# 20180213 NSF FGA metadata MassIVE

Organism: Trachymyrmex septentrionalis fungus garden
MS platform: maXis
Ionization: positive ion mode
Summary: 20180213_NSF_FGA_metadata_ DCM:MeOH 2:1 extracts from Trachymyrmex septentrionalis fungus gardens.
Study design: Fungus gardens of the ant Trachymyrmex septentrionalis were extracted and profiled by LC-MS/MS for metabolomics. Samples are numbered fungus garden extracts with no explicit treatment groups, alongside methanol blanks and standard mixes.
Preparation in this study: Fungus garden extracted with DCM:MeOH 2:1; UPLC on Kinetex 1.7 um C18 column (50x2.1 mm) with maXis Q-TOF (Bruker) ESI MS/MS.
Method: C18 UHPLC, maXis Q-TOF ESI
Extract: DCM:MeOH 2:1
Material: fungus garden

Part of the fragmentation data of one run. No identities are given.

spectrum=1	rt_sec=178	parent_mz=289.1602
m/z (Th)	Relative
289.1601	999
119.0860	180
161.0966	147
227.1428	110
179.1275	108
130.0152	97
167.0960	95
213.1057	89
173.0598	87
244.1340	87
175.0793	83
95.0841	77
145.0984	76
215.9995	76

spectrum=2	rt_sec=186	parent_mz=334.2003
m/z (Th)	Relative
316.1900	999
334.1986	377
317.1943	238
287.1842	94
288.1944	59
318.1967	45
301.1853	28
123.1105	28
303.0903	28
272.1591	27
212.1433	25
163.1193	24
110.0627	24
183.0430	23

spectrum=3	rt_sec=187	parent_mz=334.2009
m/z (Th)	Relative
316.1904	999
317.1967	216
334.2009	135
287.1869	95
272.1618	65
298.1746	40
177.0889	30
212.0232	30
117.0619	29
285.9930	29
186.1580	27
226.0936	25
132.0993	25
149.0416	25

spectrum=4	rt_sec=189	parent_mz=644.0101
m/z (Th)	Relative
602.0242	999
644.0139	557
233.9415	242
224.1042	227
309.9955	223
462.1798	213
110.0661	207
184.0779	191
367.0219	191
601.9519	191
369.0458	189
312.1057	179
527.1828	171
339.1886	169

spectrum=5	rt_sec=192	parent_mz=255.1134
m/z (Th)	Relative
223.0895	999
195.0959	593
181.0757	378
224.0901	148
255.1097	138
227.0552	125
193.1471	101
135.0132	92
143.0469	86
143.0894	80
168.9940	80
211.1116	71
176.9802	69
161.0636	66

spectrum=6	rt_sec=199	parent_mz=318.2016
m/z (Th)	Relative
318.2058	999
131.0845	198
165.1137	185
123.0798	149
183.0773	143
213.0896	140
257.1284	140
198.1248	136
105.0261	127
133.1042	127
135.1199	127
162.0690	121
159.0788	118
107.0496	114

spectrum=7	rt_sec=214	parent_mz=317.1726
m/z (Th)	Relative
170.0878	999
189.0994	862
209.1289	744
185.0898	701
255.0985	677
297.1909	670
209.0653	658
253.1889	596
180.1007	577
284.0930	565
148.8989	546
197.1297	546
172.0842	540
128.0632	515

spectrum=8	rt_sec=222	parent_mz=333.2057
m/z (Th)	Relative
333.2008	999
287.2002	667
145.1014	581
163.1115	567
133.0973	538
239.1744	538
187.0721	532
251.1763	490
163.0730	488
195.1159	461
223.1395	455
107.0881	415
252.1850	405
159.1123	391

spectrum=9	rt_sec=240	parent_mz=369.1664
m/z (Th)	Relative
369.1712	999
167.1064	264
186.1348	217
187.1142	211
145.1002	206
285.1822	177
105.0693	151
195.1033	141
107.0898	139
229.1930	128
161.1336	121
201.1217	119
197.1293	118
217.1701	115

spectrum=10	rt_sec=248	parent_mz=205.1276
m/z (Th)	Relative
186.0500	999
185.0377	367
164.0679	176
169.0657	167
133.0633	150
147.0783	146
117.0654	145
133.1012	145
160.0726	145
111.0617	141
131.0767	129
187.0364	127
159.0687	124
125.0962	120

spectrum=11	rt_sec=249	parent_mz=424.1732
m/z (Th)	Relative
424.1718	999
159.1161	235
392.1060	234
335.1755	225
276.1192	220
178.0850	218
349.1593	218
268.1263	203
297.1885	201
345.1798	200
174.0878	188
173.0949	185
253.0865	181
125.1076	173

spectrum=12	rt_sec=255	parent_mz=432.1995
m/z (Th)	Relative
297.1498	999
298.1568	141
354.1706	111
197.0976	109
252.1496	97
145.0978	88
251.1447	85
234.0862	77
389.2008	76
171.0800	75
368.1932	75
156.0896	73
317.1767	70
308.1736	65

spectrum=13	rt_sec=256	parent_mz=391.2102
m/z (Th)	Relative
391.2056	999
389.1931	316
149.0228	230
302.1377	213
169.1054	202
146.1039	174
161.0606	172
147.0467	145
310.9875	143
353.2052	141
219.1245	140
299.1696	135
233.0830	134
145.0962	133

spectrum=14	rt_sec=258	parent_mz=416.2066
m/z (Th)	Relative
299.1614	999
300.1685	478
253.1602	444
193.1002	326
373.1927	310
145.0677	280
277.1019	272
344.0946	255
267.0967	249
117.0709	221
350.1921	221
231.0922	219
108.0553	215
247.1423	209

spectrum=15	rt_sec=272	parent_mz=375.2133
m/z (Th)	Relative
375.2094	999
149.0977	713
107.0842	670
173.1312	518
262.1009	505
193.1258	473
317.2039	470
131.0478	465
161.1346	442
137.0540	397
197.1318	397
229.0918	392
123.0765	387
289.2140	358

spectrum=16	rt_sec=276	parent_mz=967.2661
m/z (Th)	Relative
177.0532	999
287.0563	221
178.0583	147
622.0298	139
147.0434	121
288.0623	58
145.0264	55
373.1306	52
201.0582	46
179.0698	45
355.1161	39
175.0325	38
374.1244	38
279.0673	31

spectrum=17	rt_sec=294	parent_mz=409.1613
m/z (Th)	Relative
409.1571	999
348.2516	151
406.2221	119
161.1302	118
161.0977	114
163.1097	100
175.1449	98
95.0857	87
211.1113	82
97.0556	81
137.0466	81
177.1876	81
172.1009	80
128.1142	77

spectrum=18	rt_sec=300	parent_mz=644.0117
m/z (Th)	Relative
644.0087	999
319.6545	256
196.0991	234
135.1126	218
280.0780	216
379.1984	214
361.2102	210
308.1145	205
351.1866	205
602.0151	203
245.2317	198
199.0822	196
417.2560	194
159.1237	181

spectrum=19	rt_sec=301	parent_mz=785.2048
m/z (Th)	Relative
177.0530	999
301.0709	365
145.0287	268
147.0419	176
302.0718	71
184.0740	65
178.0629	57
146.0311	54
186.0764	42
485.1447	41
534.3161	40
171.1163	40
195.0577	39
127.0700	37

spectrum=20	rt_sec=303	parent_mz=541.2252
m/z (Th)	Relative
159.1178	999
117.0679	457
421.1813	408
481.2001	364
131.0843	301
541.2189	291
109.0662	210
160.1171	189
483.2104	166
151.0725	158
309.1538	155
99.0847	152
301.1598	149
482.2050	148

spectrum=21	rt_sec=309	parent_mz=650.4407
m/z (Th)	Relative
271.2026	999
334.2354	984
299.1991	530
189.1237	274
335.2414	226
253.1921	208
272.2055	166
339.1924	75
300.1950	74
336.2444	57
317.2089	55
301.2057	51
171.1126	51
357.1988	50

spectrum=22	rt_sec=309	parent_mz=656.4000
m/z (Th)	Relative
339.1912	999
357.2018	386
340.1972	161
358.2052	125
341.2021	24
271.2018	24
147.1148	19
299.2000	18
343.1826	18
197.1349	17
210.0529	15
331.1850	15
380.2229	15
355.1822	14

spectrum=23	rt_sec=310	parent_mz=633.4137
m/z (Th)	Relative
299.1993	999
189.1246	440
253.1910	348
271.2036	179
193.1215	112
300.2039	104
175.1109	86
197.1395	84
272.2018	84
119.0838	76
131.0841	74
145.1008	74
184.0696	73
147.1129	69

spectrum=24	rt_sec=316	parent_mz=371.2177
m/z (Th)	Relative
371.2162	999
129.1167	251
247.9393	238
173.1294	224
181.1259	195
271.9288	189
180.1405	185
147.0809	174
177.0959	167
175.1508	165
179.1102	165
182.0738	165
231.1701	160
171.0674	157

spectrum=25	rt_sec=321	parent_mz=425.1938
m/z (Th)	Relative
425.1937	999
149.0976	165
209.1366	154
171.1254	153
213.1568	122
252.1958	116
167.0811	115
159.1184	111
331.1160	111
347.1332	103
203.0558	101
292.1921	97
296.0608	97
147.1216	96

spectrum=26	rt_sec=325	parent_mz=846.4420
m/z (Th)	Relative
437.1923	999
415.2096	787
119.0838	658
135.0800	376
281.1359	262
438.1968	239
147.0629	110
133.0640	85
295.1117	85
416.2123	78
433.2548	72
548.1402	54
397.1946	54
120.0901	48

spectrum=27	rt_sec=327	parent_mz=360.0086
m/z (Th)	Relative
245.1062	999
279.1596	999
117.0477	836
208.1198	781
145.1029	773
329.1810	765
305.1599	726
259.1391	718
215.1432	703
147.8594	695
173.0288	695
135.1139	648
316.2025	648
147.1039	640

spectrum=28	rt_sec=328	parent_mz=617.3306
m/z (Th)	Relative
240.1715	999
540.0045	363
147.0415	154
155.0824	132
558.0089	115
241.1779	113
413.9854	111
212.1387	105
289.9353	102
135.0829	101
217.1578	97
454.2166	96
229.1225	95
615.3123	93

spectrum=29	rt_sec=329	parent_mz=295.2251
m/z (Th)	Relative
214.9936	999
197.9674	510
215.9755	402
215.0143	386
134.0063	378
147.0886	213
124.0171	196
215.0820	188
106.0287	173
163.1094	173
131.0819	172
135.0048	168
150.1389	165
208.1279	160

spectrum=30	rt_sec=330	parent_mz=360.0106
m/z (Th)	Relative
229.1048	999
301.1202	477
357.1517	436
217.0959	415
135.1174	411
228.8827	395
263.1288	395
149.1353	391
211.1175	391
155.1055	383
184.1251	362
185.1289	362
119.0165	358
184.0707	358

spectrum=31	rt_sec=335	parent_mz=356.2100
m/z (Th)	Relative
301.2115	999
319.2240	902
273.2122	622
245.2282	616
329.0622	521
121.0996	471
261.1864	466
272.0559	398
203.1587	395
131.0518	360
255.2134	345
183.0745	327
291.2291	327
98.9862	307

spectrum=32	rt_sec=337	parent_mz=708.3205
m/z (Th)	Relative
708.3199	999
337.1037	442
648.2947	390
391.0405	250
409.0532	224
266.1940	210
588.2690	183
184.0730	153
649.2925	127
183.1178	92
195.1132	86
211.1474	73
149.0558	71
589.2729	69

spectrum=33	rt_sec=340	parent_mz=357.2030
m/z (Th)	Relative
149.0594	999
135.0429	500
105.0312	478
357.2023	295
173.0551	154
151.0723	145
177.0923	142
319.2245	132
129.0784	117
133.0652	117
105.0711	109
299.2074	108
147.0740	107
233.1080	107

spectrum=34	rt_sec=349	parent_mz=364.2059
m/z (Th)	Relative
364.2041	999
244.1112	245
245.1171	158
230.0981	149
119.0831	86
246.1274	70
286.1591	66
228.0891	59
217.0867	56
231.0986	45
229.0984	32
332.1219	28
177.0941	26
173.1362	23

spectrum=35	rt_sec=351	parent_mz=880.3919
m/z (Th)	Relative
880.3901	999
184.0694	353
820.3760	296
378.2384	128
761.3491	125
760.3568	110
318.2147	95
821.3784	87
822.3896	71
438.2688	62
528.1944	61
481.2534	60
127.0759	58
379.2488	58

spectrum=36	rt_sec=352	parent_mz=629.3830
m/z (Th)	Relative
315.1948	999
187.1102	238
316.2018	187
269.1864	89
627.3734	55
227.1418	54
173.1282	44
337.1754	34
147.0458	32
215.1341	32
157.0961	31
297.1205	31
153.0734	30
171.1142	29

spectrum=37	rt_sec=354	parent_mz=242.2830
m/z (Th)	Relative
242.2813	999
155.0877	108
227.0835	96
137.0923	90
158.0181	87
143.0889	79
216.0854	74
151.0372	61
131.9796	60
191.1004	28

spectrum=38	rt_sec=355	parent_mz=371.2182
m/z (Th)	Relative
371.2177	999
161.1349	124
101.0603	92
138.9821	79
121.0535	73
163.1497	71
311.1639	71
290.9556	67
133.1056	67
296.1434	67
193.1210	62
109.1019	60
251.1865	60
307.9991	60

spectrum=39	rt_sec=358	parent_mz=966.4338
m/z (Th)	Relative
966.4337	999
906.4069	486
344.2266	220
404.2606	171
346.1729	150
99.0407	143
221.1228	142
847.3876	135
359.1931	127
262.1625	118
846.3795	118
321.1656	115
425.1564	113
351.1866	107

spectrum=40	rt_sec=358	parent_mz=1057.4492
m/z (Th)	Relative
1057.4457	999
998.4359	182
997.4272	172
937.4230	126
495.2773	114
495.2287	113
784.8582	102
420.2451	90
184.0719	90
999.4527	87
195.1016	86
357.1299	84
289.1531	83
592.3008	81

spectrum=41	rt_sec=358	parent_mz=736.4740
m/z (Th)	Relative
184.0728	999
185.0788	146
419.1661	110
686.4385	105
360.1710	71
127.0744	61
164.1333	54
379.1955	53
343.2155	51
687.4631	50
313.2755	50
317.0708	48
548.2050	48
335.1191	47

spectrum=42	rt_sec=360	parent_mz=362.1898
m/z (Th)	Relative
362.1898	999
244.1092	102
245.1200	66
229.0967	63
246.1270	37
232.1098	34
217.0856	29
270.1318	27
157.0871	24
231.0830	24
107.0835	24
273.2212	24
217.0999	23
271.1291	23

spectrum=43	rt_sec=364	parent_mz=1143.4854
m/z (Th)	Relative
1143.4874	999
171.1081	122
484.0888	100
727.2516	95
1083.4856	89
783.3699	86
191.1182	83
184.0721	81
963.4364	81
219.1319	79
296.1873	75
181.1628	73
298.1744	73
341.2359	68

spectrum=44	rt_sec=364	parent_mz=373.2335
m/z (Th)	Relative
373.2332	999
187.1086	200
371.2156	145
317.1790	128
341.2112	115
359.2374	113
223.1065	108
259.2103	99
351.1423	98
288.9719	97
209.1320	94
185.0680	90
247.9304	90
333.1479	88

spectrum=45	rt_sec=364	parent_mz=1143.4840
m/z (Th)	Relative
1143.4814	999
1141.6023	97
181.0887	93
1083.4539	86
165.0488	67
184.0720	65
637.3716	63
357.1829	63
566.2300	62
565.3435	59
709.4359	58
532.3004	57
637.3329	57
772.9205	57

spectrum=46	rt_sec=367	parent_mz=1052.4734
m/z (Th)	Relative
1052.4620	999
184.0721	124
993.4427	101
992.4595	87
616.3185	74
269.0779	62
167.0904	61
651.1812	59
299.1986	59
572.3425	59
135.0418	57
570.3083	57
217.1337	55
727.2438	55

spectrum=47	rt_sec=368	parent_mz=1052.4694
m/z (Th)	Relative
1052.4666	999
992.4460	115
163.0764	101
153.0891	99
131.0879	95
320.0729	94
633.2556	92
430.2721	90
158.0743	89
290.1703	86
615.2741	85
993.4380	85
993.4695	85
440.2674	83

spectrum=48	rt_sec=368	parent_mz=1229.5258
m/z (Th)	Relative
1229.5356	999
197.1337	143
174.0662	91
672.3983	90
612.2899	89
653.3043	87
1169.5195	87
565.3371	79
311.1730	76
470.1335	75
996.8923	75
191.0596	75
288.0584	74
1195.4810	74

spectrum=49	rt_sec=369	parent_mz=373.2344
m/z (Th)	Relative
373.2378	999
117.0687	293
155.0852	246
244.1148	218
275.1194	187
192.0424	185
357.1809	177
257.1436	176
148.0861	174
110.9812	171
226.9792	168
335.0849	168
187.1168	162
268.2575	155

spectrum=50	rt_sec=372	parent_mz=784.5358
m/z (Th)	Relative
184.0709	999
374.2482	342
298.2102	279
227.1717	216
445.2802	202
784.5251	189
373.2386	175
233.1677	160
643.4542	159
332.1946	157
530.3717	145
524.3824	143
558.3700	140
487.3238	138

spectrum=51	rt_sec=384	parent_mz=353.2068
m/z (Th)	Relative
353.2108	999
351.2532	202
185.0480	190
107.0782	176
184.0711	154
99.0649	149
185.0775	147
260.0678	146
171.1147	143
319.2061	128
123.0744	125
205.0201	125
251.1583	125
161.8813	116

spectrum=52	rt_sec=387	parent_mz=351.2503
m/z (Th)	Relative
117.0694	999
351.2478	706
233.0938	243
119.0836	229
97.1034	205
161.0952	186
227.1723	166
291.2430	159
181.0599	144
174.1358	137
161.1257	136
216.0840	133
270.2232	133
256.2136	131

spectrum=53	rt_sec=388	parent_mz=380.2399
m/z (Th)	Relative
117.0667	999
378.2202	739
380.2362	724
272.1418	636
231.1146	460
217.0987	383
286.1631	349
229.0986	339
233.0934	254
115.0561	231
118.0621	211
247.1126	185
131.0444	180
119.0834	172

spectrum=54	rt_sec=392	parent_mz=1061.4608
m/z (Th)	Relative
1061.4625	999
1001.4334	353
1002.4222	223
560.3174	177
245.1134	166
439.2731	146
454.7144	146
701.4095	143
325.1328	132
501.1048	126
147.1137	122
379.2289	116
557.1944	113
599.2524	112

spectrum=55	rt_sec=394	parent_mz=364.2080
m/z (Th)	Relative
364.2083	999
362.1934	178
272.1471	134
119.0872	88
117.0692	82
246.1302	77
230.0960	73
244.1149	70
233.1154	62
156.0856	49
273.1561	42
247.1220	36
245.1206	35
234.1149	35

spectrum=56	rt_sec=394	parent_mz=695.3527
m/z (Th)	Relative
184.0813	999
693.4340	770
218.1594	701
435.1839	671
140.0748	601
401.1656	587
500.7963	587
427.1911	577
163.1025	572
302.1466	572
608.3580	557
367.1923	537
449.3129	527
176.0835	522

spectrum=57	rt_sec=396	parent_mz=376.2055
m/z (Th)	Relative
376.2056	999
272.1422	232
131.0839	117
244.1095	116
246.1273	97
245.1201	84
117.0693	67
230.1001	60
217.0827	48
159.0416	48
270.1848	47
133.0277	46
156.1356	46
260.1463	46

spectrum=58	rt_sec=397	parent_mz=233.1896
m/z (Th)	Relative
217.1615	999
233.1925	917
218.1674	143
162.1019	121
219.1748	77
175.1107	75
215.0864	68
105.0728	65
201.1172	65
96.0851	62
156.0900	59
173.1412	55
202.1367	47
118.0663	46

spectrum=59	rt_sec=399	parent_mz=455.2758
m/z (Th)	Relative
155.0827	999
143.0859	861
255.2068	755
346.1932	744
227.1306	659
249.1375	617
325.1943	590
376.2091	574
343.1575	532
177.1701	526
199.1652	505
114.0571	489
401.2280	489
182.0914	478

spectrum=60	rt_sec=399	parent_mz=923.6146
m/z (Th)	Relative
323.2001	999
341.2152	674
324.2112	271
342.1997	130
342.2266	126
385.3511	116
385.3204	74
173.1400	71
455.2918	64
922.0045	58
360.1274	55
523.2462	53
291.1551	53
523.2986	51

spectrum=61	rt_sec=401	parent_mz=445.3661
m/z (Th)	Relative
443.3334	999
191.1039	724
95.0831	550
149.1289	477
119.0852	373
269.1849	362
189.1270	347
162.1177	281
443.2749	281
159.1149	275
208.1290	268
145.0983	266
163.1152	249
253.1837	247

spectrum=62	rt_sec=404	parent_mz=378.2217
m/z (Th)	Relative
378.2200	999
272.1418	433
376.2001	278
133.1005	118
273.1421	95
244.1163	85
230.1017	80
243.1099	76
117.0661	71
229.0941	64
286.1625	54
363.1931	54
245.1261	51
274.1451	49

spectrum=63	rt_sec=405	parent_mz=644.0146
m/z (Th)	Relative
644.0051	999
642.3843	485
641.3857	475
273.1658	311
345.2219	266
305.2171	258
243.2043	254
313.1849	242
622.3876	225
401.1508	223
210.1155	221
558.3973	221
642.4934	219
162.1204	215

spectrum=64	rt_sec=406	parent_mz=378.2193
m/z (Th)	Relative
378.2221	999
272.1425	781
230.0984	202
273.1408	156
133.0994	155
376.2063	124
243.1004	121
244.1102	115
217.0885	86
286.1572	81
117.0743	61
257.1136	60
376.2513	60
260.1323	51

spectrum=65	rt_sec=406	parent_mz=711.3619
m/z (Th)	Relative
711.3575	999
709.4113	356
651.3296	331
217.1223	294
295.1494	265
141.0847	241
652.3569	241
709.4675	214
184.0774	207
199.1075	180
98.0726	177
467.3734	173
253.1490	170
348.6624	169

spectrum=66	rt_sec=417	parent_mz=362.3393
m/z (Th)	Relative
272.1385	999
232.1217	973
229.1030	645
97.1022	535
244.1074	476
263.2410	409
247.1080	397
133.0627	389
215.0824	374
252.2315	371
219.1203	327
97.0681	310
156.9795	304
184.0822	292

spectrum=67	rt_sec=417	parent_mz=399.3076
m/z (Th)	Relative
399.3067	999
184.0741	210
119.0847	168
131.0800	103
121.0933	67
115.9600	63
97.0612	61
221.1030	61
99.0429	59
108.0151	59
129.0746	57
281.1231	55
346.1750	55
205.1716	54

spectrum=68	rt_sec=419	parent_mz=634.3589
m/z (Th)	Relative
634.3647	999
574.3323	412
278.1759	187
293.1712	173
177.1501	147
210.1069	147
311.2535	147
260.1647	143
223.1294	138
261.1656	136
514.3007	134
575.3327	134
616.3217	134
454.2831	132

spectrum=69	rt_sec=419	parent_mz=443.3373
m/z (Th)	Relative
443.3329	999
109.0998	161
107.0818	92
107.0939	83
109.0666	82
112.0511	81
147.1166	79
105.0328	79
235.1152	78
113.0563	75
113.0936	74
125.1341	72
239.1100	67
111.0659	64

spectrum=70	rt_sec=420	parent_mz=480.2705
m/z (Th)	Relative
480.2690	999
478.2419	90
361.1838	85
231.1176	79
95.0849	64
119.0920	56
245.1045	54
127.1141	53
157.1004	53
213.1751	52
107.0486	51
175.1431	50
228.0909	49
143.0849	49

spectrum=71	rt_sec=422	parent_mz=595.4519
m/z (Th)	Relative
595.4495	999
309.2078	166
231.1151	149
539.2191	142
97.1008	141
593.2772	128
131.0838	119
531.1942	117
241.1989	113
143.0836	111
122.0664	110
275.2408	106
145.1017	105
198.1019	105

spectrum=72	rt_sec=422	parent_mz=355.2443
m/z (Th)	Relative
235.1106	999
183.1004	481
109.0999	358
165.1024	272
95.0806	262
229.1979	200
107.0824	192
192.0893	180
197.1112	174
353.2139	165
133.0642	164
159.1244	160
113.0724	157
121.0995	150

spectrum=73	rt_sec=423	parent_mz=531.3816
m/z (Th)	Relative
531.3848	999
529.3489	110
189.1106	94
117.0702	90
171.1002	82
184.0749	67
189.1699	66
178.1048	61
253.0064	61
233.1328	54
400.2118	54
207.1162	53
243.0745	53
203.1809	52

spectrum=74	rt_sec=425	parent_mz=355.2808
m/z (Th)	Relative
235.1105	999
105.0670	273
189.1236	228
220.0845	206
129.1098	205
185.1022	196
121.1004	194
95.0812	176
236.1052	164
353.1886	149
109.0986	144
118.0762	144
133.0562	142
192.0898	142

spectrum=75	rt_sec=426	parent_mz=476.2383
m/z (Th)	Relative
117.0666	999
244.1164	445
251.0402	337
105.0674	310
125.0721	310
245.1275	263
307.0899	217
363.1890	207
392.3369	172
163.0065	167
137.0642	165
167.0759	165
311.2522	162
123.1204	161

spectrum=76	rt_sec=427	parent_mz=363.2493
m/z (Th)	Relative
117.0686	999
245.1180	582
363.2526	485
247.1007	302
109.0965	204
95.0806	198
209.1125	198
361.3657	190
230.1018	175
182.1546	172
219.1155	160
161.1308	156
133.1145	154
137.0986	154

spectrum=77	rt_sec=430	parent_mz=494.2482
m/z (Th)	Relative
244.1109	999
494.2480	588
117.0677	231
245.1130	214
364.1631	197
257.1176	127
256.1126	124
492.2523	115
365.1770	103
243.1032	92
378.1910	88
230.1006	84
121.0605	76
228.0972	53

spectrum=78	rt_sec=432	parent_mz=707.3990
m/z (Th)	Relative
707.3958	999
705.4639	136
184.0703	72
419.2001	68
705.3987	56
565.4132	55
167.0931	51
141.0736	44
241.1587	43
269.1969	43
109.0998	42
217.1568	41
327.1716	40
365.1995	40

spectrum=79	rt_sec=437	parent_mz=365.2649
m/z (Th)	Relative
365.2666	999
119.0842	201
117.0683	156
131.0514	85
231.1156	73
117.1044	71
309.1696	70
133.0916	65
105.0677	61
144.0851	57
219.1138	56
229.1009	53
130.0669	52
96.0876	50

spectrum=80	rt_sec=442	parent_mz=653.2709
m/z (Th)	Relative
635.2377	999
549.2404	722
566.2512	637
517.2216	397
575.2280	353
480.2107	331
593.2220	282
609.2597	280
550.2408	272
636.2672	272
133.0704	255
522.2623	239
518.2237	235
636.2276	229

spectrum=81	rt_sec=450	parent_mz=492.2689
m/z (Th)	Relative
492.2643	999
244.1133	245
117.0700	193
230.1011	74
231.1160	73
374.1902	66
258.1285	61
131.0924	58
247.1312	53
245.1260	50
376.1950	44
256.1159	41
259.1456	39
243.1272	35

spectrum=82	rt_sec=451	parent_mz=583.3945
m/z (Th)	Relative
583.4031	999
558.0396	173
184.0820	153
581.4252	117
197.1014	107
105.0741	105
392.8331	103
162.0465	102
550.4625	100
182.0769	97
245.1673	93
197.0777	92
336.3622	91
581.3711	90

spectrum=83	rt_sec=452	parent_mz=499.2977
m/z (Th)	Relative
499.2962	999
181.1357	285
165.0877	251
496.2849	244
133.0982	207
244.1123	191
325.2476	188
270.1083	184
184.0752	164
189.1651	145
137.0745	135
415.8094	129
236.1564	128
168.0668	125

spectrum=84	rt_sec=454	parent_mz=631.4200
m/z (Th)	Relative
631.4127	999
118.0732	82
629.4050	61
629.3478	52
169.1077	49
612.3202	48
123.1215	46
243.1876	44
117.0726	43
159.1199	42
317.1961	41
178.2102	38
175.0413	37
267.0833	37

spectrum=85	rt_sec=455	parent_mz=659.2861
m/z (Th)	Relative
659.2881	999
184.0679	58
657.4072	46
323.1869	34
107.0505	30
282.1342	29
563.5068	28
365.2271	26
163.1100	26
199.1130	26
217.1881	25
246.1227	25
365.1352	25
259.0780	24

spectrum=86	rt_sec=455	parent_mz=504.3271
m/z (Th)	Relative
504.3305	999
444.3062	710
392.1998	298
105.0330	226
502.3042	221
236.1242	216
245.0938	163
190.1274	161
197.0799	152
249.1055	149
501.3544	149
332.1878	145
502.3482	145
254.1320	142

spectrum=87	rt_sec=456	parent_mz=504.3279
m/z (Th)	Relative
504.3253	999
444.3038	538
502.3125	320
254.1388	270
236.1353	257
332.1841	227
247.0896	213
213.1662	181
95.0848	169
117.0723	160
219.1098	157
261.0910	147
147.0817	146
112.0818	144

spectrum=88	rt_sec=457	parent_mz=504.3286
m/z (Th)	Relative
504.3346	999
444.3030	489
332.1812	274
445.3081	249
254.1369	199
392.1885	184
190.1221	176
502.3119	136
236.1122	135
218.1247	97
234.1140	95
162.1245	82
216.1021	78
247.0978	75

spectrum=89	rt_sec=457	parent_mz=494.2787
m/z (Th)	Relative
492.2621	999
494.2780	973
117.0691	749
244.1142	714
257.1194	251
258.1189	233
364.1749	196
231.1165	161
245.1096	135
247.1235	106
256.1170	106
133.1024	105
166.0479	100
361.1584	91

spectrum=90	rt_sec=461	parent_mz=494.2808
m/z (Th)	Relative
494.2830	999
492.2693	820
244.1133	620
117.0687	296
245.1143	135
231.1174	102
121.0650	83
115.0560	82
133.0868	70
360.1739	60
205.0945	60
258.1282	55
402.2202	53
492.3929	52

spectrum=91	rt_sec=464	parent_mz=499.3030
m/z (Th)	Relative
499.3048	999
117.0682	233
219.1166	190
229.1013	176
247.1142	131
496.2938	103
230.1014	72
218.1025	69
217.1005	68
131.0457	67
497.3056	60
115.0549	51
219.0871	51
335.2195	51
